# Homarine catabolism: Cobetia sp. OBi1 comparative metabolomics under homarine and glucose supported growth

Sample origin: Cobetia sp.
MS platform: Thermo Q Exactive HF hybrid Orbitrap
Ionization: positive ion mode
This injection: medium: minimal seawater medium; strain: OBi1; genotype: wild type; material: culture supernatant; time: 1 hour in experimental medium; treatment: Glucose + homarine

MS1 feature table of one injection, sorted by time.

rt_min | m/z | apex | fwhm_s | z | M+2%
3.79 | 145.097 | 6.0e4 | 29 | - | -
3.79 | 175.098 | 3.8e4 | 6 | - | -
3.79 | 134.072 | 3.4e4 | 131 | - | -
3.79 | 153.077 | 3.4e4 | 91 | - | -
3.79 | 126.078 | 2.6e4 | 23 | - | -
3.79 | 93.035 | 2.5e4 | 28 | - | -
3.79 | 168.114 | 2.3e4 | 13 | - | -
3.79 | 349.166 | 2.1e4 | 14 | - | -
3.79 | 306.182 | 1.7e4 | 11 | - | -
3.79 | 165.103 | 1.7e4 | 11 | - | -
3.80 | 275.118 | 5.2e4 | 30 | - | -
3.80 | 204.124 | 2.3e4 | 24 | - | -
3.80 | 386.977 | 1.9e4 | 7 | - | -
3.80 | 406.057 | 1.8e4 | 14 | - | -
3.80 | 324.217 | 1.8e4 | 24 | - | -
3.82 | 106.029 | 8.0e4 | 21 | - | -
3.82 | 78.035 | 6.1e4 | 24 | - | -
3.82 | 227.878 | 2.3e4 | 13 | - | -
3.82 | 464.374 | 1.8e4 | 9 | - | -
3.84 | 172.097 | 1.4e5 | 28 | - | -
3.84 | 118.123 | 3.5e4 | 88 | - | -
3.84 | 149.060 | 2.2e4 | 7 | - | -
3.84 | 382.176 | 2.2e4 | 19 | - | -
3.84 | 113.046 | 1.8e4 | 8 | - | -
3.85 | 216.033 | 9.3e4 | 19 | - | -
3.85 | 105.045 | 7.8e4 | 11 | - | -
3.85 | 342.108 | 3.9e4 | 78 | - | -
3.85 | 258.280 | 3.0e4 | 80 | - | -
3.85 | 302.991 | 2.5e4 | 13 | - | -
3.85 | 217.118 | 2.2e4 | 19 | - | -
3.85 | 377.144 | 2.1e4 | 52 | - | -
3.87 | 187.087 | 2.3e4 | 16 | - | -
3.87 | 117.042 | 2.1e4 | 10 | - | -
3.87 | 197.129 | 2.0e4 | 30 | - | -
3.87 | 97.992 | 1.8e4 | 6 | - | -
3.88 | 91.042 | 5.5e4 | 31 | - | -
3.88 | 323.057 | 4.4e4 | 22 | - | -
3.88 | 171.138 | 2.0e4 | 16 | - | -
3.88 | 202.144 | 1.7e4 | 7 | - | -
3.90 | 120.064 | 7.9e4 | 21 | - | -
3.90 | 97.048 | 3.3e4 | 25 | - | -
3.90 | 218.154 | 2.2e4 | 13 | - | -
3.90 | 416.215 | 1.8e4 | 8 | - | -
3.90 | 151.092 | 1.7e4 | 12 | - | -
3.91 | 174.149 | 3.3e4 | 12 | - | -
3.91 | 84.045 | 2.3e4 | 9 | - | -
3.91 | 240.233 | 2.2e4 | 6 | - | -
3.91 | 721.507 | 2.2e4 | 14 | - | -
3.91 | 282.031 | 2.2e4 | 18 | - | -
3.91 | 257.060 | 1.9e4 | 12 | - | -
3.93 | 285.201 | 4.9e4 | 108 | - | -
3.93 | 243.207 | 2.8e4 | 79 | - | -
3.93 | 97.085 | 2.3e4 | 11 | - | -
3.93 | 330.264 | 2.3e4 | 7 | - | -
3.93 | 140.046 | 2.2e4 | 7 | - | -
3.93 | 536.166 | 2.1e4 | 16 | - | -
3.93 | 113.060 | 1.8e4 | 7 | - | -
3.93 | 184.134 | 1.8e4 | 10 | - | -
3.93 | 148.040 | 1.7e4 | 9 | - | -
3.93 | 421.336 | 1.7e4 | 8 | - | -
3.94 | 198.149 | 2.5e4 | 40 | - | -
3.94 | 359.966 | 2.1e4 | 13 | - | -
3.94 | 162.055 | 2.0e4 | 12 | - | -
3.96 | 431.385 | 2.8e4 | 71 | - | -
3.96 | 194.154 | 1.8e4 | 18 | - | -
3.99 | 180.982 | 2.3e4 | 13 | - | -
3.99 | 157.098 | 2.1e4 | 34 | - | -
4.00 | 258.170 | 4.3e4 | 14 | - | -
4.00 | 79.042 | 2.6e4 | 36 | - | -
4.00 | 500.191 | 2.5e4 | 28 | - | -
4.00 | 228.123 | 2.4e4 | 50 | - | -
4.00 | 428.276 | 2.3e4 | 32 | - | -
4.00 | 170.082 | 2.2e4 | 12 | - | -
4.00 | 182.082 | 1.9e4 | 6 | - | -
4.02 | 171.092 | 4.5e4 | 25 | - | -
4.02 | 180.066 | 3.1e4 | 27 | - | -
4.02 | 709.516 | 2.7e4 | 15 | - | -
4.02 | 349.166 | 2.5e4 | 13 | - | -
4.02 | 329.149 | 2.2e4 | 10 | - | -
4.02 | 150.078 | 2.1e4 | 6 | - | -
4.02 | 359.205 | 2.1e4 | 13 | - | -
4.04 | 340.268 | 5.5e4 | 103 | - | -
4.04 | 399.109 | 4.2e4 | 27 | - | -
4.04 | 289.176 | 2.7e4 | 6 | - | -
4.04 | 229.200 | 1.7e4 | 9 | - | -
4.05 | 315.301 | 7.2e4 | 40 | - | -
4.05 | 312.230 | 4.6e4 | 48 | - | -
4.05 | 334.311 | 2.2e4 | 30 | - | -
4.07 | 515.162 | 2.8e4 | 46 | - | -
4.07 | 366.374 | 2.6e4 | 19 | - | -
4.07 | 100.088 | 2.3e4 | 19 | - | -
4.07 | 244.119 | 2.1e4 | 21 | - | -
4.07 | 307.986 | 2.0e4 | 17 | - | -
4.08 | 253.158 | 5.9e4 | 14 | - | -
4.08 | 266.154 | 4.3e4 | 15 | - | -
4.08 | 358.234 | 2.6e4 | 29 | - | -
4.10 | 96.056 | 6.9e4 | 13 | - | -
4.10 | 226.181 | 4.6e4 | 160 | - | -
4.10 | 120.056 | 4.4e4 | 20 | - | -
4.10 | 85.052 | 3.5e4 | 7 | - | -
4.10 | 122.024 | 3.2e4 | 24 | - | -
4.10 | 177.114 | 2.8e4 | 107 | - | -
4.10 | 134.097 | 2.6e4 | 8 | - | -
4.10 | 106.066 | 2.3e4 | 13 | - | -
4.10 | 137.057 | 2.2e4 | 7 | - | -
4.10 | 328.210 | 1.8e4 | 13 | - | -
4.11 | 117.114 | 8.5e4 | 36 | - | -
4.11 | 126.078 | 3.3e4 | 27 | - | -
4.11 | 220.170 | 3.0e4 | 111 | - | -
4.11 | 420.215 | 2.9e4 | 76 | - | -
4.11 | 318.301 | 2.7e4 | 53 | - | -
4.11 | 117.103 | 2.7e4 | 41 | - | -
4.11 | 136.062 | 2.5e4 | 6 | - | -
4.11 | 210.197 | 2.4e4 | 17 | - | -
4.11 | 240.233 | 2.0e4 | 8 | - | -
4.13 | 146.081 | 6.7e4 | 33 | - | -
4.13 | 166.080 | 3.2e4 | 35 | - | -
4.13 | 337.330 | 3.0e4 | 6 | - | -
4.13 | 227.875 | 2.6e4 | 23 | - | -
4.13 | 721.508 | 2.2e4 | 13 | - | -
4.14 | 312.196 | 1.0e5 | 28 | - | -
4.14 | 85.040 | 1.9e4 | 6 | - | -
4.14 | 137.096 | 1.8e4 | 7 | - | -
4.14 | 153.091 | 1.7e4 | 14 | - | -
4.16 | 327.207 | 1.2e5 | 36 | - | -
4.16 | 150.027 | 9.5e4 | 147 | - | -
4.16 | 186.197 | 3.3e4 | 34 | - | -
4.16 | 153.066 | 2.8e4 | 37 | - | -
4.16 | 213.160 | 1.8e4 | 9 | - | -
4.17 | 383.400 | 1.3e5 | 79 | - | -
4.17 | 326.175 | 1.2e5 | 23 | - | -
4.17 | 97.040 | 1.1e5 | 28 | - | -
4.17 | 383.115 | 1.0e5 | 15 | - | -
4.17 | 354.052 | 9.0e4 | 130 | - | -
4.17 | 396.110 | 7.2e4 | 12 | - | -
4.17 | 250.051 | 6.7e4 | 42 | - | -
4.17 | 108.045 | 2.3e4 | 16 | - | -
4.17 | 202.108 | 1.8e4 | 7 | - | -
4.19 | 139.050 | 1.4e5 | 30 | - | -
4.19 | 520.356 | 1.3e5 | 61 | - | -
4.19 | 286.160 | 9.3e4 | 40 | - | -
4.19 | 129.103 | 6.8e4 | 16 | - | -
4.19 | 339.060 | 3.6e4 | 11 | - | -
4.19 | 103.956 | 3.3e4 | 6 | - | -
4.19 | 202.217 | 3.2e4 | 32 | - | -
4.19 | 407.051 | 3.2e4 | 57 | - | -
4.19 | 521.169 | 3.1e4 | 31 | - | -
4.19 | 371.093 | 2.9e4 | 16 | - | -
4.19 | 140.035 | 2.8e4 | 31 | - | -
4.19 | 365.317 | 2.4e4 | 40 | - | -
4.19 | 119.086 | 2.2e4 | 10 | - | -
4.20 | 150.086 | 2.9e4 | 90 | - | -
4.20 | 77.039 | 2.6e4 | 5 | - | -
4.22 | 115.087 | 5.6e4 | 25 | - | -
4.22 | 155.118 | 2.6e4 | 51 | - | -
4.22 | 97.085 | 2.4e4 | 28 | - | -
4.22 | 68.050 | 2.0e4 | 36 | - | -
4.22 | 266.008 | 1.9e4 | 9 | - | -
4.23 | 182.118 | 1.1e5 | 21 | - | -
4.23 | 286.118 | 5.5e4 | 35 | - | -
4.23 | 141.114 | 4.0e4 | 94 | - | -
4.23 | 226.054 | 3.3e4 | 16 | - | -
4.23 | 217.089 | 2.7e4 | 13 | - | -
4.23 | 162.103 | 2.6e4 | 112 | - | -
4.23 | 160.134 | 2.3e4 | 13 | - | -
4.23 | 198.186 | 2.3e4 | 10 | - | -
4.23 | 229.200 | 2.1e4 | 8 | - | -
4.23 | 170.027 | 1.9e4 | 7 | - | -
4.23 | 159.031 | 1.8e4 | 8 | - | -
4.25 | 189.135 | 3.6e4 | 31 | - | -
4.25 | 134.060 | 2.5e4 | 22 | - | -
4.25 | 182.082 | 2.4e4 | 22 | - | -
4.25 | 149.060 | 2.2e4 | 7 | - | -
4.26 | 129.078 | 2.0e4 | 6 | - | -
4.26 | 511.069 | 1.9e4 | 6 | - | -
4.28 | 216.096 | 2.8e4 | 30 | - | -
4.28 | 151.092 | 2.3e4 | 28 | - | -
4.28 | 73.085 | 2.3e4 | 10 | - | -
4.28 | 319.055 | 1.9e4 | 18 | - | -
4.28 | 100.087 | 1.9e4 | 6 | - | -
4.28 | 156.139 | 1.8e4 | 24 | - | -
4.28 | 148.040 | 1.8e4 | 7 | - | -
4.28 | 131.082 | 1.8e4 | 12 | - | -
4.30 | 257.153 | 8.9e4 | 32 | - | -
4.30 | 384.157 | 5.8e4 | 35 | - | -
4.30 | 71.050 | 1.9e4 | 15 | - | -
4.31 | 283.070 | 1.5e5 | 64 | - | -
4.31 | 153.077 | 3.3e4 | 55 | - | -
4.31 | 89.073 | 3.2e4 | 16 | - | -
4.31 | 139.076 | 2.9e4 | 16 | - | -
4.31 | 232.155 | 2.1e4 | 5 | - | -
4.31 | 354.337 | 1.7e4 | 8 | - | -
4.33 | 245.096 | 3.5e4 | 31 | - | -
4.33 | 105.034 | 2.1e4 | 11 | - | -
4.33 | 183.102 | 1.9e4 | 8 | - | -
4.34 | 180.096 | 2.1e4 | 12 | - | -
4.36 | 105.045 | 8.1e4 | 5 | - | -
4.36 | 161.096 | 7.0e4 | 88 | - | -
4.36 | 316.285 | 3.0e4 | 45 | - | -
4.36 | 145.080 | 3.0e4 | 67 | - | -
